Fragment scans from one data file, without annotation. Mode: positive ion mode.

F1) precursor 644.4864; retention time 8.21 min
644.488 (100), 71.610 (5)

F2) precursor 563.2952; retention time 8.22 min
563.295 (100), 356.352 (87), 357.356 (20)

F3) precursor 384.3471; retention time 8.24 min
90.055 (100)

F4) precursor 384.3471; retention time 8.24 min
384.347 (100), 90.055 (57)

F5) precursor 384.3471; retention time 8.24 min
384.347 (100)

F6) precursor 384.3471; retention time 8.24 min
384.348 (100), 90.055 (52)

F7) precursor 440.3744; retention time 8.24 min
440.370 (100), 422.360 (38), 60.044 (34)

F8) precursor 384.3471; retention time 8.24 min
384.347 (100), 90.055 (53)

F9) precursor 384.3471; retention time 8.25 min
384.347 (100), 90.055 (52)

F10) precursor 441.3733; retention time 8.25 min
441.375 (100)

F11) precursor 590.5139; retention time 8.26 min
572.503 (100)

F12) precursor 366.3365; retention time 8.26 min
366.336 (100)

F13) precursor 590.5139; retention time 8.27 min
572.503 (100), 590.519 (38)

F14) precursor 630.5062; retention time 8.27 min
630.506 (100), 70.057 (5), 612.496 (2), 72.081 (1)

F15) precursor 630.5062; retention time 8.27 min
630.506 (100), 70.057 (5), 72.081 (3), 73.047 (1), 91.057 (1), 357.070 (1)

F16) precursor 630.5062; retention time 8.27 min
630.505 (100)

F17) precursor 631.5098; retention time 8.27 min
631.510 (100), 70.168 (5), 72.081 (2)

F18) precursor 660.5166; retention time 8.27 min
660.515 (100), 73.392 (4)

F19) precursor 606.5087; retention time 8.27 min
588.498 (100)

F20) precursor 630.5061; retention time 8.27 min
628.491 (100), 630.506 (86), 606.509 (23), 588.499 (20), 425.378 (16), 607.512 (10), 481.366 (8), 589.502 (8), 426.381 (5), 608.516 (2), 482.368 (2)

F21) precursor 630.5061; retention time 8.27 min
630.505 (100), 70.057 (4)

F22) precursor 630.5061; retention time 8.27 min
630.506 (100), 70.057 (5), 72.081 (5), 73.047 (1)

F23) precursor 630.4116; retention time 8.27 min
481.366 (100), 630.412 (79), 482.368 (28), 479.370 (7)

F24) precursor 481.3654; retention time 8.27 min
425.378 (100), 481.365 (68), 426.381 (32), 427.384 (6), 479.370 (5), 477.373 (4)

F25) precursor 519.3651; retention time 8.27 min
519.365 (100)

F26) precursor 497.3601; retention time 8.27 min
497.360 (100)

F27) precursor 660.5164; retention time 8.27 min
660.515 (100), 73.392 (4)

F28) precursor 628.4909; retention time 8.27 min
628.491 (100), 69.833 (5)

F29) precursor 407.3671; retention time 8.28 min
407.370 (100), 81.070 (68), 95.086 (51)

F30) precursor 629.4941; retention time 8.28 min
629.495 (100), 69.944 (5), 73.047 (2), 225.043 (1), 356.070 (1), 91.057 (1), 355.069 (1), 70.057 (1)

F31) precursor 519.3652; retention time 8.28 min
519.361 (100)

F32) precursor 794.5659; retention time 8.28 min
794.565 (100)

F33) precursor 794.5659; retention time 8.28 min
794.568 (100), 495.441 (23), 521.456 (20), 577.519 (17)

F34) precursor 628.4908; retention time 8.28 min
628.491 (100)

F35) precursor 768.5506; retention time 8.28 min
768.551 (100)

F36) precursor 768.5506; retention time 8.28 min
768.551 (100), 495.441 (8), 523.472 (7)

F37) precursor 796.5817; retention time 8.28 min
796.582 (100)

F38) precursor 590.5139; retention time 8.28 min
590.514 (100)

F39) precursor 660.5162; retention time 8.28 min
660.515 (100), 73.392 (4)

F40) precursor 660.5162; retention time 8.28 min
660.509 (100)

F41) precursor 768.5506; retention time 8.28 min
768.551 (100), 85.395 (5)

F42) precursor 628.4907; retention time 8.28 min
628.491 (100)

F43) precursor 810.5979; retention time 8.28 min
810.598 (100), 751.525 (19), 146.982 (13), 627.534 (8), 86.096 (6), 90.066 (5)

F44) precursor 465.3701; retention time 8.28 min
465.370 (100), 51.708 (5)

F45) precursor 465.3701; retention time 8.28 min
465.370 (100)

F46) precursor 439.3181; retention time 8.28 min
439.318 (100)

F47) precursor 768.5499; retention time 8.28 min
768.551 (100)

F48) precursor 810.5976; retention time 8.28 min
628.491 (100), 629.494 (41), 644.427 (36), 645.430 (13), 810.598 (6), 646.434 (3)

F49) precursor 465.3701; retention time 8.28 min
465.370 (100), 51.708 (5)

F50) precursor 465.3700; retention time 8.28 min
465.371 (100)

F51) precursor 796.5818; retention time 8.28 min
796.582 (100), 782.567 (53), 783.570 (26), 784.575 (8)

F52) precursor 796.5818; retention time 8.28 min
796.582 (100), 88.510 (5), 192.039 (2)

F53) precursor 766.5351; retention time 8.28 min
766.535 (100)

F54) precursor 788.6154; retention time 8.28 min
788.615 (100)

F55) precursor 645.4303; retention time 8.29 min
202.078 (100), 628.491 (19), 203.081 (13), 630.506 (13), 479.349 (9), 530.418 (8), 629.494 (8), 622.444 (6), 474.394 (6), 631.510 (5), 457.367 (4), 425.378 (4), 645.430 (3), 606.509 (3), 590.514 (3), 588.498 (3), 519.365 (3), 480.353 (3)

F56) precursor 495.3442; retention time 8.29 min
495.344 (100)

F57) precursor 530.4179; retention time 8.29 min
530.418 (100), 58.936 (5)

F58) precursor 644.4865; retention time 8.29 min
644.487 (100), 71.610 (5)

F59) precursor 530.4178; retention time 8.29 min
530.418 (100), 58.936 (5)

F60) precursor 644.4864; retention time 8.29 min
644.490 (100), 585.353 (15), 86.096 (13), 146.982 (13), 461.361 (8), 95.086 (5)
